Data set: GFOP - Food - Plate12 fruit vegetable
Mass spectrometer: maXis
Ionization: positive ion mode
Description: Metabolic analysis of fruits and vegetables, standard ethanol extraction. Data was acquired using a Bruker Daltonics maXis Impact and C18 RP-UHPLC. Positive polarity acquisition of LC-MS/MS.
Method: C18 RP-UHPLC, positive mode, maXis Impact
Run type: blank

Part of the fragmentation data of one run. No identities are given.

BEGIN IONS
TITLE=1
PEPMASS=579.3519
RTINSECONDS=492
579.353 100
577.415 10
576.416 28
576.370 5
483.371 8
451.347 7
183.045 9
END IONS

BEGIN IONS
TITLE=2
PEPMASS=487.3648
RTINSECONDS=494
487.362 100
405.269 4
368.286 3
END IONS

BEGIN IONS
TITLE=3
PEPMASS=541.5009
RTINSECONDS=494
541.504 100
331.309 4
295.283 3
289.221 11
149.095 3
131.091 3
117.080 5
117.037 5
END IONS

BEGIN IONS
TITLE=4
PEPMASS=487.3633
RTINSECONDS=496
487.363 100
485.117 4
171.017 4
END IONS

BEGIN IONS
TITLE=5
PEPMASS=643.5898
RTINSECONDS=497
643.587 35
640.555 2
409.316 2
408.305 3
407.300 4
393.313 7
392.311 15
391.307 49
391.254 2
189.027 6
173.015 9
172.015 12
171.016 100
157.018 2
156.020 6
155.021 45
154.007 3
153.004 16
138.989 2
137.010 13
121.016 4
END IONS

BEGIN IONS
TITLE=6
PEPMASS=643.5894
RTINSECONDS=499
643.588 32
409.311 2
407.302 5
393.305 9
392.308 16
391.305 59
391.224 2
193.072 2
189.025 4
173.014 9
172.016 12
171.015 100
157.003 2
156.020 8
155.021 28
153.004 14
139.026 2
137.011 12
121.012 3
END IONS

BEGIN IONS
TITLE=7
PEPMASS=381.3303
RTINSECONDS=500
381.332 100
365.302 4
364.328 3
363.322 13
347.287 4
146.044 3
145.046 17
131.028 6
130.049 5
129.050 35
END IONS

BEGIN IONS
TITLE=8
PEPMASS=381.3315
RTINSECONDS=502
381.330 100
365.297 7
364.328 4
363.320 20
361.300 3
347.287 3
146.044 5
145.044 30
131.027 7
130.049 5
129.049 40
113.020 7
END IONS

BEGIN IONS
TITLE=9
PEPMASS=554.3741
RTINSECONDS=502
554.372 100
552.377 3
551.871 3
551.364 3
551.328 2
END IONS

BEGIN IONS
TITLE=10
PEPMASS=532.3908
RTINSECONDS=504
476.307 2
475.305 8
420.239 10
419.236 30
377.296 2
368.787 5
368.286 13
364.178 12
363.174 100
359.281 6
308.117 6
307.111 58
251.050 12
233.179 5
221.148 3
175.137 8
117.093 9
END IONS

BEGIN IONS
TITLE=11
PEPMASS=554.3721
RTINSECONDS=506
554.373 100
551.872 4
551.360 4
497.279 3
363.171 4
END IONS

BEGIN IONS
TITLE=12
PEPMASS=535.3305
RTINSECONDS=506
515.297 2
498.286 21
497.281 76
476.298 4
475.297 4
441.216 10
420.238 6
419.237 32
385.158 2
381.176 3
369.278 2
368.799 3
368.289 14
365.182 4
364.175 19
363.174 100
359.788 4
359.286 5
350.277 2
325.124 3
308.113 6
307.111 54
252.055 2
251.048 15
221.154 4
175.135 3
117.092 3
END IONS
